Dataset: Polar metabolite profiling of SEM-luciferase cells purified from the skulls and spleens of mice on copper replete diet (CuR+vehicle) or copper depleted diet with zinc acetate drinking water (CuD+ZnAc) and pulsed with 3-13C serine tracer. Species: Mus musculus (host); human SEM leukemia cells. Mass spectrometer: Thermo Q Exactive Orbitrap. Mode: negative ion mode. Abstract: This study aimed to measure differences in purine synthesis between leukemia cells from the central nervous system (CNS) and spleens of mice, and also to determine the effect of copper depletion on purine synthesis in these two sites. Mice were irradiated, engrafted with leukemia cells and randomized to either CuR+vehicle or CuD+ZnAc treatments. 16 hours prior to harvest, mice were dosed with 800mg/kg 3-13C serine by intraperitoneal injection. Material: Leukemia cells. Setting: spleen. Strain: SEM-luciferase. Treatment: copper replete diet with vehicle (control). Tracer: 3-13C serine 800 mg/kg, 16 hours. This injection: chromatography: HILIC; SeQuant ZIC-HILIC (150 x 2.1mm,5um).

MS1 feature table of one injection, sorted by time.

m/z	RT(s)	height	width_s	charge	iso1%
200.009	763	2.8e5	54	-	-
150.020	764	9.8e4	18	-	-
186.041	764	8.5e4	19	-	-
229.959	765	2.7e6	25	1	8
138.968	765	2.4e5	23	-	-
318.892	765	1.6e5	11	-	-
490.875	765	1.2e5	32	-	-
329.856	765	1.1e5	18	-	-
136.940	765	9.7e4	18	-	-
505.989	765	8.7e4	12	-	-
388.946	765	8.6e4	15	-	-
397.965	766	3.6e5	100	-	-
382.023	766	1.8e5	39	-	-
375.039	766	1.3e5	26	-	-
171.988	766	1.0e5	33	-	-
223.025	766	1.0e5	41	-	-
248.024	766	9.7e4	5	-	-
82.961	766	9.5e4	74	-	-
216.052	766	9.1e4	20	-	-
201.114	766	9.1e4	15	-	-
238.021	766	8.0e4	9	-	-
154.964	766	7.5e4	14	-	-
133.014	767	1.1e6	188	-	-
579.029	767	8.5e5	13	1	22
426.938	767	5.3e5	52	-	-
185.969	767	4.3e5	47	-	-
451.074	767	2.7e5	33	-	-
276.988	767	1.7e5	31	-	-
128.010	767	1.6e5	45	-	-
120.972	767	1.5e5	73	-	-
566.939	767	1.4e5	7	-	-
309.047	767	9.4e4	18	-	-
183.030	767	9.3e4	34	-	-
144.976	767	9.1e4	69	-	-
235.122	767	8.9e4	12	-	-
290.968	767	8.2e4	12	-	-
544.956	769	1.4e6	16	-	-
349.042	769	6.3e5	22	1	14
463.988	769	4.4e5	16	-	-
515.090	769	1.9e5	29	-	-
229.036	769	1.6e5	49	-	-
152.012	769	1.4e5	48	-	-
261.062	769	1.1e5	74	-	-
162.020	769	1.1e5	43	-	-
157.062	769	1.1e5	14	-	-
118.023	769	9.0e4	18	-	-
228.161	769	7.8e4	13	-	-
521.984	770	2.1e6	14	-	-
272.472	770	3.1e5	16	-	-
108.022	770	1.4e5	81	-	-
641.927	770	1.1e5	9	-	-
341.197	770	9.3e4	38	-	-
166.044	770	8.9e4	25	-	-
343.032	770	8.3e4	13	-	-
193.036	770	7.7e4	8	-	-
219.176	770	7.4e4	8	-	-
545.951	771	8.3e5	15	1	20
313.005	771	6.0e5	74	-	-
565.937	771	4.4e5	14	-	-
231.955	771	2.4e5	26	-	-
95.014	771	1.1e5	35	-	-
124.004	771	9.5e4	12	-	-
109.030	771	8.3e4	21	-	-
287.041	771	8.0e4	20	-	-
178.051	771	8.0e4	20	-	-
246.024	771	7.9e4	12	-	-
271.473	772	2.8e6	15	2	23
442.018	772	4.7e5	20	-	-
285.026	772	2.3e5	26	-	-
188.996	772	1.4e5	9	-	-
87.045	772	1.2e5	31	-	-
166.999	772	1.2e5	25	-	-
164.989	772	1.0e5	15	-	-
427.941	772	9.6e4	28	-	-
421.064	772	9.4e4	15	-	-
227.093	772	9.2e4	23	-	-
127.040	772	9.1e4	21	-	-
206.164	772	8.7e4	15	-	-
461.059	772	8.5e4	5	-	-
245.031	773	1.7e6	16	1	9
231.015	773	3.6e5	15	-	-
197.979	773	3.4e5	38	-	-
522.988	773	3.4e5	15	1	36
391.034	773	2.9e5	40	-	-
305.063	773	2.5e5	13	-	-
231.051	773	2.3e5	19	-	-
110.036	773	8.0e4	40	-	-
362.052	774	4.0e5	21	-	-
217.036	774	2.7e5	98	-	-
185.009	774	2.3e5	36	-	-
533.079	774	1.8e5	29	-	-
208.977	774	1.7e5	13	-	-
327.858	774	1.4e5	26	-	-
464.989	774	1.3e5	11	-	-
199.025	774	1.3e5	65	-	-
148.994	774	1.2e5	27	-	-
215.057	774	9.9e4	79	-	-
142.015	774	9.8e4	7	-	-
260.993	774	9.1e4	18	-	-
143.976	776	3.3e5	14	-	-
